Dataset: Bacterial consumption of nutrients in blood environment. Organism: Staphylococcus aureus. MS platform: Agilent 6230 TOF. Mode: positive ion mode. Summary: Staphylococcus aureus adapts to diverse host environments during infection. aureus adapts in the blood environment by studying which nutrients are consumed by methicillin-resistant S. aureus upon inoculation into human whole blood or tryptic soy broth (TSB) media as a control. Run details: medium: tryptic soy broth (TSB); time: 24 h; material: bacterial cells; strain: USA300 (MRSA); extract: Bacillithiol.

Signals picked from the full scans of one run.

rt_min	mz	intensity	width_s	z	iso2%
8.46	90.091	3.3e4	64	-	-
8.46	171.189	1.5e4	52	-	-
8.46	75.047	1.2e4	26	-	-
8.46	178.129	8.9e3	27	-	-
8.46	524.383	6.2e3	149	-	-
8.48	128.108	1.4e4	28	-	-
8.48	554.379	7.0e3	15	-	-
8.48	397.213	7.0e3	10	-	-
8.48	469.198	6.0e3	15	-	-
8.48	322.192	5.7e3	13	-	-
8.51	405.115	2.8e4	13	-	-
8.51	211.113	1.0e4	25	-	-
8.51	537.155	6.0e3	7	-	-
8.53	147.066	1.8e4	29	-	-
8.53	553.369	1.7e4	19	-	-
8.53	701.411	1.5e4	28	1	-
8.53	422.303	1.3e4	22	-	-
8.53	174.933	1.2e4	32	-	-
8.53	360.979	1.1e4	27	-	-
8.53	256.047	1.0e4	28	-	-
8.53	839.296	1.0e4	28	-	-
8.53	429.314	9.9e3	19	-	-
8.53	412.147	8.2e3	19	-	-
8.53	188.197	8.0e3	31	-	-
8.53	137.942	8.0e3	32	-	-
8.53	266.154	7.4e3	17	-	-
8.53	227.078	7.3e3	8	-	-
8.53	507.209	7.2e3	24	-	-
8.53	191.044	7.1e3	17	-	-
8.53	98.912	6.3e3	32	-	-
8.53	104.064	6.1e3	29	-	-
8.54	299.043	4.1e4	32	-	-
8.54	405.107	2.9e4	23	1	16
8.54	575.494	1.9e4	31	1	-
8.54	110.051	1.6e4	29	-	-
8.54	312.229	1.5e4	29	-	-
8.54	506.189	9.5e3	25	-	-
8.54	229.137	5.8e3	6	-	-
8.58	387.092	3.0e4	25	1	-
8.58	186.218	2.7e4	32	-	-
8.58	182.110	1.5e4	18	-	-
8.58	128.100	1.5e4	32	-	-
8.58	96.915	1.4e4	32	-	-
8.58	497.251	1.1e4	31	1	-
8.58	189.049	6.9e3	27	-	-
8.59	505.184	3.1e4	25	-	-
8.59	144.976	9.8e3	32	-	-
8.59	487.359	7.1e3	21	-	-
8.59	554.372	6.8e3	16	-	-
8.59	262.094	6.1e3	23	-	-
8.61	133.081	1.2e4	32	-	-
8.61	114.085	7.4e3	31	-	-
8.63	242.052	2.2e4	18	-	-
8.63	447.145	9.2e3	24	-	-
8.63	479.162	6.4e3	8	-	-
8.63	523.195	6.4e3	21	-	-
8.64	219.069	1.8e4	12	-	-
8.64	473.334	9.1e3	27	-	-
8.64	485.255	8.0e3	12	-	-
8.64	269.100	7.7e3	25	-	-
8.64	495.127	7.6e3	9	-	-
8.64	144.098	7.5e3	17	-	-
8.64	409.183	7.1e3	32	-	-
8.64	457.176	6.5e3	12	-	-
8.64	255.126	6.5e3	5	-	-
8.64	393.182	5.9e3	8	-	-
8.66	235.044	2.8e4	12	-	-
8.66	179.088	2.8e4	32	-	-
8.66	435.197	1.5e4	22	-	-
8.66	413.208	1.4e4	13	-	-
8.66	78.084	1.3e4	32	-	-
8.66	251.017	9.2e3	12	-	-
8.66	329.287	6.0e3	32	-	-
8.68	464.336	3.5e4	16	2	-
8.68	509.320	1.8e4	20	2	-
8.68	905.679	1.3e4	14	1	-
8.68	472.824	8.7e3	16	-	-
8.68	310.201	5.9e3	32	-	-
8.69	551.311	5.7e3	8	-	-
8.71	517.303	2.4e4	15	2	-
8.71	440.213	9.5e3	32	-	-
8.71	485.309	6.9e3	12	-	-
8.71	490.216	6.5e3	29	-	-
8.71	116.065	6.2e3	20	-	-
8.71	312.110	6.0e3	30	-	-
8.73	472.322	1.9e4	16	-	-
8.73	525.292	1.2e4	17	2	-
8.73	89.054	9.8e3	32	-	-
8.73	458.173	9.2e3	12	-	-
8.73	370.221	6.4e3	26	-	-
8.73	430.250	6.2e3	8	-	-
8.74	236.039	2.5e4	14	-	-
8.74	436.191	1.4e4	14	-	-
8.74	262.179	1.4e4	32	-	-
8.74	225.118	1.3e4	22	-	-
8.74	242.135	1.3e4	22	-	-
8.74	437.207	8.9e3	6	-	-
8.74	133.125	8.4e3	25	-	-
8.74	351.197	7.9e3	10	-	-
8.74	496.124	7.5e3	14	-	-
8.74	72.074	6.8e3	29	-	-
8.74	411.143	6.7e3	8	-	-
8.74	395.166	6.2e3	14	-	-
8.74	282.277	5.9e3	32	-	-
8.78	414.204	2.8e4	12	-	-
8.78	159.071	2.7e4	12	-	-
8.78	238.114	1.8e4	17	-	-
8.78	220.065	1.5e4	14	-	-
8.78	338.341	1.0e4	32	-	-
8.78	270.088	9.9e3	19	-	-
8.78	474.143	9.1e3	15	-	-
8.78	577.208	9.0e3	33	1	-
8.78	415.197	7.8e3	12	-	-
8.78	430.242	6.7e3	30	-	-
8.78	373.182	5.8e3	6	-	-
8.79	254.089	4.8e4	10	1	-
8.79	216.131	1.2e4	12	-	-
8.79	252.013	9.9e3	15	-	-
8.79	267.089	8.0e3	5	-	-
8.79	248.169	7.8e3	19	-	-
8.79	469.188	7.4e3	30	-	-
8.79	438.379	6.6e3	32	-	-
8.79	170.148	6.0e3	27	-	-
8.81	134.111	4.6e4	32	-	-
8.81	183.075	3.5e4	31	-	-
8.81	77.072	2.6e4	32	-	-
8.81	241.108	1.5e4	32	-	-
8.81	246.204	1.4e4	28	-	-
8.81	451.177	1.3e4	26	-	-
8.81	143.058	6.1e3	12	-	-
8.81	130.089	5.7e3	20	-	-
8.83	559.128	6.6e3	34	-	-
8.83	473.109	5.8e3	11	-	-
8.84	328.284	2.3e4	32	-	-
8.84	75.038	1.4e4	32	-	-
8.84	233.074	1.3e4	17	-	-
8.84	599.367	7.8e3	14	-	-
8.84	301.043	6.3e3	32	-	-
8.84	108.070	6.0e3	30	-	-
8.86	247.165	5.1e4	32	-	-
8.86	131.111	5.0e4	30	-	-
8.86	164.988	3.5e4	32	-	-
8.86	139.029	3.4e4	32	-	-
8.86	221.031	2.6e4	31	-	-
8.86	123.007	2.3e4	32	-	-
8.86	415.282	1.7e4	32	1	18
8.86	477.206	1.4e4	32	1	-
8.86	176.007	1.3e4	11	-	-
8.86	281.081	1.2e4	13	-	-
8.86	394.352	1.1e4	32	-	-
8.86	547.362	6.9e3	40	-	-
8.86	437.212	6.3e3	9	-	-
8.86	1105.397	5.9e3	39	1	-
8.88	120.097	2.2e4	26	-	-
8.88	104.100	2.0e4	30	-	-
8.88	106.076	1.7e4	11	-	-
8.88	809.294	1.2e4	37	1	-
8.88	165.103	1.1e4	17	-	-
8.88	82.983	1.0e4	32	-	-
8.88	141.026	8.9e3	32	-	-
8.88	941.373	8.5e3	39	1	-
8.88	350.326	8.4e3	32	-	-
8.88	228.134	8.3e3	13	-	-
8.88	195.114	7.3e3	30	-	-
8.88	537.146	7.1e3	32	-	-
8.88	1017.346	6.4e3	37	1	-
8.88	317.016	6.2e3	15	-	-
8.88	166.123	5.8e3	11	-	-
8.89	853.320	1.3e4	39	1	26
8.89	897.347	1.2e4	37	1	-
8.89	557.225	6.1e3	28	-	-
8.91	147.971	5.3e4	32	-	-
8.91	103.123	1.5e4	21	-	-
8.91	87.085	1.3e4	15	-	-
8.91	57.014	9.4e3	32	-	-
8.91	503.335	8.4e3	37	-	-
8.91	127.009	8.4e3	32	-	-
8.91	645.271	8.3e3	38	-	-
8.91	765.271	8.3e3	33	1	-
8.91	601.243	7.8e3	33	-	-
8.91	383.005	7.6e3	14	-	-
8.91	1061.372	6.5e3	40	-	-
8.91	112.993	6.1e3	30	-	-
8.91	575.101	6.1e3	29	-	-
8.93	140.024	4.2e4	32	-	-
8.93	315.017	2.7e4	29	1	-
8.93	112.888	1.9e4	17	-	-
8.93	178.131	1.7e4	6	-	-
8.93	279.192	1.3e4	7	-	-
8.93	278.210	1.2e4	32	-	-
8.93	459.309	1.2e4	32	-	-
8.93	115.079	1.1e4	32	-	-
8.93	515.164	9.6e3	30	-	-
8.93	124.009	8.2e3	32	-	-
8.93	401.269	6.4e3	32	-	-
8.93	108.942	6.1e3	32	-	-
8.93	606.290	6.0e3	10	-	-
8.94	516.243	2.7e4	30	1	13
8.94	371.244	2.0e4	6	1	-
8.94	622.264	1.2e4	9	1	-
8.94	321.132	1.2e4	32	-	-
8.94	124.916	1.2e4	14	-	-
8.94	365.161	1.0e4	32	-	-
8.94	114.886	9.9e3	14	-	-
8.96	346.211	5.0e4	8	-	-
8.96	394.142	3.6e4	9	1	15
8.96	190.908	1.8e4	15	-	-
8.96	258.898	9.0e3	14	-	-
8.96	689.296	7.8e3	37	-	-
8.96	274.872	6.7e3	11	-	-
8.96	489.319	6.1e3	32	-	-
8.98	277.211	3.1e4	7	-	-
8.98	112.045	1.5e4	11	-	-
8.98	264.193	1.4e4	10	-	-
8.98	432.097	1.1e4	9	-	-
8.98	206.883	7.2e3	11	-	-
8.99	294.209	3.7e4	10	1	-
8.99	263.195	3.5e4	7	-	-
8.99	248.193	1.7e4	4	-	-
8.99	416.123	1.4e4	9	1	-
8.99	549.175	1.0e4	6	-	-
8.99	230.179	8.3e3	4	-	-
8.99	207.167	7.8e3	7	-	-
9.01	533.204	1.5e4	7	1	-
9.01	342.111	1.3e4	5	-	-
9.01	221.184	8.2e3	5	-	-
9.01	229.972	7.5e3	4	-	-
9.01	142.069	7.5e3	7	-	-
9.01	488.329	7.0e3	10	-	-
9.01	276.041	6.7e3	6	-	-
9.06	416.131	1.5e4	6	-	-
9.06	214.007	1.3e4	6	-	-
9.06	112.054	1.1e4	5	-	-
9.06	425.078	8.8e3	5	-	-
9.06	542.156	8.7e3	5	-	-
9.06	477.211	8.0e3	6	-	-
9.08	474.169	3.4e4	6	1	19
9.08	516.213	3.0e4	7	-	-
9.08	526.181	1.7e4	10	1	-
9.08	666.259	6.8e3	10	-	-
9.08	347.062	6.4e3	6	-	-
9.08	477.091	5.9e3	6	-	-
9.09	650.285	1.7e4	12	1	18
9.09	643.259	1.5e4	10	1	-
9.09	591.245	1.3e4	7	1	24
9.09	331.088	1.2e4	9	-	-
9.09	659.235	6.7e3	7	-	-
9.09	464.141	6.3e3	7	-	-
9.09	561.237	5.8e3	13	-	-
9.11	448.167	1.6e4	16	1	41
9.11	708.321	6.2e3	6	1	-
9.11	333.085	5.9e3	9	-	-
9.13	692.349	3.3e4	9	1	17
9.13	565.245	1.3e4	14	1	52
9.13	628.298	1.2e4	19	-	-
9.13	760.336	1.1e4	10	1	18
9.13	767.362	1.1e4	12	1	26
9.14	356.192	4.2e4	21	-	-
9.14	809.422	1.1e4	10	1	-
9.14	682.321	1.1e4	11	1	46
9.16	624.360	2.5e4	9	1	17
9.16	741.440	8.9e3	8	1	-
9.16	884.439	7.5e3	11	1	-
9.18	858.516	6.9e3	7	1	-
9.19	608.389	3.0e4	9	1	-
9.19	842.543	2.5e4	7	1	15
9.19	959.620	1.8e4	6	1	14
9.19	910.529	1.1e4	9	1	-
9.19	590.349	9.7e3	11	-	-
9.19	729.405	8.5e3	12	1	-
9.19	703.487	6.9e3	8	1	-
9.21	793.452	2.6e4	11	1	10
9.21	868.464	1.5e4	12	1	-
9.21	783.427	1.3e4	8	1	36
9.21	900.499	7.8e3	8	1	49
9.21	861.438	6.9e3	12	1	-
9.21	985.539	6.1e3	10	1	-
9.23	666.347	2.4e4	12	1	-
9.23	612.330	2.3e4	14	1	13
9.23	668.354	1.1e4	13	1	-
9.24	744.358	1.8e4	15	1	-
9.24	734.335	6.6e3	12	-	-
9.24	926.417	5.8e3	9	-	-
9.26	357.196	7.5e3	20	-	-
9.29	432.192	2.9e4	15	1	38
9.29	549.270	2.8e4	14	1	41
9.29	627.285	2.2e4	16	-	-
9.29	617.260	6.9e3	15	1	-
9.31	510.208	2.0e4	21	1	-
9.31	751.388	1.6e4	15	1	14
9.31	695.274	5.8e3	12	-	-
9.33	315.113	2.5e4	14	1	35
9.33	500.228	2.2e4	9	1	-
9.33	267.213	8.3e3	21	-	-
9.34	634.312	2.9e4	15	1	12
9.34	200.026	7.4e3	8	-	-
9.34	575.193	6.3e3	8	-	-
9.36	198.031	2.2e4	12	-	-
9.36	295.218	1.6e4	26	1	-
9.36	276.050	1.6e4	12	-	-
9.36	393.131	1.4e4	17	-	-
9.36	221.192	9.3e3	13	-	-
9.38	399.128	3.1e4	26	-	-
9.38	488.332	1.0e4	12	-	-
9.38	458.115	8.1e3	11	-	-
9.38	266.021	5.9e3	11	-	-
9.39	358.240	3.8e4	14	1	-
9.39	364.253	2.9e4	16	1	-
9.39	400.155	2.6e4	9	-	-
9.39	275.215	1.1e4	8	-	-
9.39	334.191	7.2e3	11	-	-
9.41	517.241	3.3e4	29	1	-
9.41	248.202	2.0e4	11	-	-
9.41	230.187	9.1e3	21	-	-
9.43	294.218	4.4e4	22	-	-
9.43	334.239	2.1e4	12	-	-
9.43	229.157	1.5e4	13	-	-
9.43	218.157	6.5e3	20	-	-
9.43	96.922	6.2e3	17	-	-
9.44	290.213	1.3e4	11	-	-
9.44	380.221	1.1e4	14	-	-
9.44	472.366	8.3e3	15	-	-
9.46	121.016	4.9e4	32	-	-
9.46	372.185	1.9e4	9	1	-
9.46	299.052	1.4e4	9	-	-
9.46	261.182	1.3e4	10	-	-
9.46	147.979	1.1e4	20	-	-
9.46	313.230	6.5e3	14	-	-
9.48	106.951	1.2e4	24	-	-
9.48	255.106	8.3e3	9	-	-
9.48	345.229	7.5e3	8	-	-
9.48	265.187	7.3e3	13	-	-
9.48	678.319	6.7e3	29	-	-
9.48	385.162	6.1e3	10	-	-
9.48	290.166	5.9e3	18	-	-
9.49	178.138	4.0e4	31	-	-
9.49	155.063	4.0e4	74	-	-
9.49	176.143	3.3e4	29	-	-
9.49	606.294	2.5e4	27	1	-
9.49	299.144	1.5e4	11	-	-
9.49	262.106	1.0e4	7	-	-
9.49	217.158	7.6e3	11	-	-
9.49	329.295	7.2e3	115	-	-
9.51	516.251	2.9e4	72	-	-
9.51	158.151	1.2e4	12	-	-
9.51	164.999	8.9e3	72	-	-
9.51	441.238	6.0e3	23	-	-
9.53	182.061	2.2e4	11	-	-
9.53	224.130	1.8e4	13	-	-
9.53	173.130	7.4e3	10	-	-
9.53	549.086	6.3e3	131	-	-
9.54	328.292	2.7e4	137	-	-
9.54	207.116	2.5e4	15	-	-
9.54	98.096	1.1e4	25	-	-
9.54	202.220	9.7e3	78	-	-
9.56	203.156	1.3e4	11	-	-
9.56	416.158	8.6e3	9	-	-
9.56	258.040	6.3e3	68	-	-
9.58	271.171	1.1e4	13	-	-
9.58	196.100	8.6e3	15	-	-
9.59	228.142	1.9e4	61	-	-
9.59	552.286	8.1e3	39	-	-
9.61	186.226	3.0e4	58	1	-
9.61	299.069	1.6e4	7	-	-
9.61	234.186	1.3e4	15	-	-
9.61	624.331	8.1e3	41	-	-
9.61	393.215	8.0e3	27	-	-
9.61	505.197	6.6e3	58	-	-
9.63	200.131	1.5e4	52	-	-
9.63	370.226	8.6e3	69	-	-
9.63	286.180	8.0e3	36	-	-
9.63	154.086	6.6e3	14	-	-
9.64	83.058	2.0e4	64	-	-
9.64	488.204	2.0e4	39	-	-
9.64	215.139	6.2e3	23	-	-
9.66	87.092	2.4e4	70	-	-
9.66	254.167	1.6e4	13	-	-
9.66	676.600	1.1e4	34	1	-
9.66	410.205	6.0e3	13	-	-
9.68	248.185	1.4e4	8	-	-
9.68	74.061	1.1e4	74	-	-
9.68	438.385	7.5e3	64	-	-
9.68	940.394	6.6e3	41	1	-
9.68	327.203	6.3e3	9	-	-
9.69	523.414	1.9e4	48	-	-
9.69	301.180	1.8e4	11	-	-
9.69	210.120	1.4e4	63	-	-
9.69	222.160	8.3e3	31	-	-
9.69	393.202	7.6e3	8	-	-
9.69	104.071	6.8e3	58	-	-
9.71	150.130	3.2e4	72	-	-
9.71	264.198	1.4e4	41	-	-
9.71	256.053	1.2e4	62	-	-
9.71	86.060	9.6e3	57	-	-
9.71	94.065	7.2e3	71	-	-
9.71	515.172	6.7e3	20	-	-
9.71	638.255	6.0e3	21	-	-
9.73	277.069	4.3e4	24	1	14
9.73	478.216	2.2e4	29	-	-
9.73	184.098	2.0e4	30	-	-
